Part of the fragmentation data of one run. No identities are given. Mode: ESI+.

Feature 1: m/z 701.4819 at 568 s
mz: 89.0663, 99.0847, 115.0819, 117.0967, 133.0896, 144.0810, 157.1259, 175.1356, 177.1163, 233.1776, 389.2441, 393.2121, 404.2392, 405.2437, 432.2748, 437.2304, 447.2964, 491.3209, 505.3380, 553.3246, 563.3755, 611.3658, 651.4153, 652.4318, 667.4343, 675.4517, 675.9517, 679.4470, 697.8057, 698.1292, 698.4535, 698.7793, 698.9542, 699.4568, 699.9609
Relative intensity: 40, 47, 75, 130, 75, 50, 71, 92, 45, 38, 36, 34, 37, 41, 47, 49, 56, 34, 69, 64, 45, 44, 40, 37, 45, 56, 34, 38, 39, 63, 1000, 37, 893, 382, 98

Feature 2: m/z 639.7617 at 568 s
mz: 87.0508, 89.0671, 117.0962, 133.0911, 157.1121, 305.1614, 313.2012, 331.2126, 333.1892, 342.2130, 352.2267, 380.2529, 389.2537, 421.2504, 425.2654, 429.7818, 447.2961, 448.2961, 454.2865, 467.3062, 497.3306, 505.3344, 513.3481, 563.3735, 621.4147, 623.4318, 628.4085, 636.9517, 637.1873, 637.4291, 637.6818, 637.9306, 638.1847, 639.7600
Relative intensity: 112, 102, 142, 56, 65, 97, 83, 74, 57, 59, 59, 69, 155, 57, 108, 61, 160, 64, 79, 97, 58, 160, 56, 69, 56, 65, 56, 113, 151, 410, 354, 209, 161, 1000

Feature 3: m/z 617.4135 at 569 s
mz: 87.0498, 117.0978, 157.1266, 175.1392, 319.1656, 377.2135, 389.2588, 409.7774, 447.2896, 490.3143, 493.2982, 505.3336, 563.3762, 603.4216, 614.7331, 615.0649, 615.4179, 615.5814, 615.6692, 617.4060
Relative intensity: 128, 117, 82, 74, 64, 55, 123, 61, 89, 57, 59, 64, 61, 61, 153, 90, 176, 74, 140, 1000

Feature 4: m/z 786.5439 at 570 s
mz: 99.0831, 115.0812, 117.0961, 118.0991, 157.1089, 157.1275, 175.1375, 186.1279, 215.1488, 233.1775, 244.1705, 255.1583, 273.1850, 291.2197, 313.2039, 331.2132, 389.2523, 390.2570, 447.2940, 448.2954, 505.3405, 506.3411, 563.3760, 621.4166, 622.4146, 679.4613, 680.4686, 737.5078, 738.5276, 764.2009, 764.5294, 764.8629, 765.1875, 766.5106, 783.5236, 786.5418
Relative intensity: 29, 27, 97, 17, 29, 35, 86, 73, 20, 62, 15, 21, 24, 20, 27, 33, 80, 15, 71, 20, 63, 28, 65, 61, 22, 55, 22, 54, 16, 53, 51, 38, 15, 26, 18, 1000

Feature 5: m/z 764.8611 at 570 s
mz: 99.0857, 117.0967, 157.1078, 157.1265, 175.1373, 186.1285, 233.1788, 313.2014, 371.2430, 380.2471, 380.7501, 389.2518, 409.2703, 409.7700, 438.2897, 438.7923, 447.2969, 467.3105, 467.8132, 496.3312, 496.8331, 505.3343, 525.3516, 525.8512, 554.3721, 554.8702, 555.3781, 563.3758, 583.3967, 583.8975, 612.4132, 621.4194, 679.4611, 737.5007, 738.5015, 764.8624
Relative intensity: 93, 213, 98, 106, 199, 121, 101, 70, 78, 115, 72, 144, 190, 84, 262, 101, 183, 251, 115, 292, 129, 202, 190, 108, 192, 80, 76, 160, 113, 74, 93, 119, 143, 183, 85, 1000

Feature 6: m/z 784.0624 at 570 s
mz: 87.0499, 99.0849, 115.0804, 117.0955, 133.0901, 157.1047, 157.1266, 175.1373, 186.1280, 215.1475, 233.1788, 291.2223, 313.2018, 331.2130, 389.2531, 447.2943, 448.2960, 505.3331, 506.3403, 563.3783, 564.3765, 621.4229, 679.4612, 680.4663, 737.5015, 764.1969, 764.5293, 764.8660, 765.1957, 780.2103, 780.8466, 781.1814, 781.5164, 781.8449, 782.1879, 782.5121
Relative intensity: 83, 86, 127, 470, 66, 112, 67, 475, 238, 116, 206, 82, 59, 67, 248, 239, 70, 287, 98, 224, 114, 292, 208, 99, 170, 143, 226, 136, 77, 128, 657, 1000, 605, 356, 162, 70

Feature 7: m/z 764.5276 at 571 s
mz: 87.0498, 99.0857, 117.0960, 157.1083, 157.1266, 175.1370, 186.1285, 233.1782, 313.2025, 331.2099, 351.2289, 371.2418, 380.2477, 389.2535, 409.2704, 409.7701, 438.2899, 447.2965, 467.3100, 467.8138, 496.3303, 496.8314, 505.3336, 525.3484, 525.8577, 554.3738, 554.8719, 563.3776, 583.3936, 612.4114, 621.4225, 679.4617, 680.4607, 737.5013, 738.5042, 764.5271
Relative intensity: 60, 68, 184, 55, 75, 133, 77, 74, 58, 62, 59, 63, 106, 129, 160, 61, 209, 161, 149, 88, 186, 88, 137, 147, 72, 121, 74, 149, 85, 59, 103, 130, 61, 142, 63, 1000

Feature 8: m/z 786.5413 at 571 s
mz: 99.0848, 115.0809, 117.0962, 157.1068, 157.1271, 175.1372, 186.1278, 215.1549, 233.1786, 244.1684, 313.2015, 331.2128, 389.2520, 447.2976, 448.3035, 505.3356, 506.3395, 563.3750, 564.3849, 619.4047, 621.4181, 622.4266, 679.4600, 680.4639, 737.5065, 738.4926, 764.1839, 764.5264, 764.8615, 765.2004, 766.1590, 766.5189, 783.1926, 783.5312, 784.2039, 786.5406
Relative intensity: 17, 33, 81, 39, 37, 69, 45, 21, 33, 19, 29, 22, 67, 103, 26, 85, 26, 91, 27, 24, 74, 26, 65, 19, 38, 20, 28, 43, 34, 24, 17, 22, 18, 18, 29, 1000

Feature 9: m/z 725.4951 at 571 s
mz: 87.0495, 88.0549, 115.0797, 117.0953, 133.0911, 145.0918, 157.1276, 175.1378, 203.1310, 233.1799, 261.1742, 313.2022, 331.2127, 363.2004, 475.2913, 496.3285, 505.3414, 525.2931, 564.3774, 621.4263, 650.4236, 667.4207, 679.4607, 702.7946, 703.1397, 704.4698, 704.9678, 705.4847, 721.7346, 721.7916, 721.9859, 722.1365, 722.4741, 722.8091
Relative intensity: 1000, 77, 117, 239, 132, 112, 133, 157, 335, 94, 133, 68, 75, 77, 75, 69, 75, 74, 67, 104, 82, 74, 71, 150, 79, 139, 147, 114, 69, 69, 135, 109, 192, 93

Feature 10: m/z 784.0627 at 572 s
mz: 87.0493, 99.0848, 108.0915, 115.0810, 117.0959, 118.0993, 157.1078, 175.1366, 186.1284, 233.1788, 244.1722, 313.2024, 331.2107, 389.2525, 447.2919, 448.2986, 505.3328, 506.3382, 563.3780, 564.3839, 621.4167, 622.4236, 679.4610, 680.4624, 737.4919, 764.1953, 764.5276, 764.8560, 766.4980, 780.2116, 780.5481, 780.8494, 781.1818, 781.5217, 781.8567, 782.1931
Relative intensity: 159, 340, 229, 221, 650, 148, 333, 662, 347, 540, 139, 192, 240, 571, 538, 133, 480, 141, 466, 155, 375, 134, 397, 171, 333, 382, 389, 152, 126, 183, 123, 1000, 996, 841, 482, 208

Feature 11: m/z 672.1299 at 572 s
mz: 87.0492, 99.0857, 115.0800, 117.0947, 133.0919, 157.1249, 175.1344, 177.1189, 233.1770, 349.1888, 361.2234, 371.2469, 389.2567, 391.2304, 402.2632, 419.2625, 446.2933, 447.2918, 475.3004, 505.3317, 549.3598, 563.3751, 621.4187, 639.3983, 668.7728, 669.1138, 669.4326, 669.9330, 670.4319
Relative intensity: 211, 197, 195, 311, 168, 223, 302, 156, 179, 135, 123, 130, 165, 123, 120, 139, 117, 192, 155, 203, 131, 131, 143, 174, 253, 204, 1000, 665, 287

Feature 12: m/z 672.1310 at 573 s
mz: 87.0499, 89.0659, 99.0864, 115.0796, 117.0969, 133.0914, 144.0808, 147.1054, 157.1277, 175.1386, 177.1158, 233.1796, 313.2008, 342.2133, 349.1833, 371.2395, 380.2466, 389.2494, 391.2350, 407.2267, 409.2659, 424.2737, 447.2947, 460.2960, 491.3260, 505.3354, 523.3139, 563.3722, 581.3564, 621.4158, 668.7735, 669.1061, 669.4322, 669.9359, 670.4367
Relative intensity: 277, 230, 208, 170, 844, 262, 288, 181, 259, 717, 170, 486, 253, 164, 334, 172, 165, 375, 228, 245, 293, 183, 477, 217, 181, 406, 190, 226, 171, 378, 186, 352, 875, 1000, 324

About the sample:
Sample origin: Mus musculus
Acquired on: impact
Study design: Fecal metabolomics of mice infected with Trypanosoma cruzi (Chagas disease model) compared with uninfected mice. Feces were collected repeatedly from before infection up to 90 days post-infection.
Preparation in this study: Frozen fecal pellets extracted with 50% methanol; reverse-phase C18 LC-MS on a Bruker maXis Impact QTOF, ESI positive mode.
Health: Chagas disease (infected)
Time: day 0 post-infection
Latitude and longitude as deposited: 32.84 N, 117.26 W
Method: LC-MS C18 positive ESI, maXis Impact
Treatment: Trypanosoma cruzi infection (CL+Luc)
Extract: 50% methanol
Material: feces
Infection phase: pre
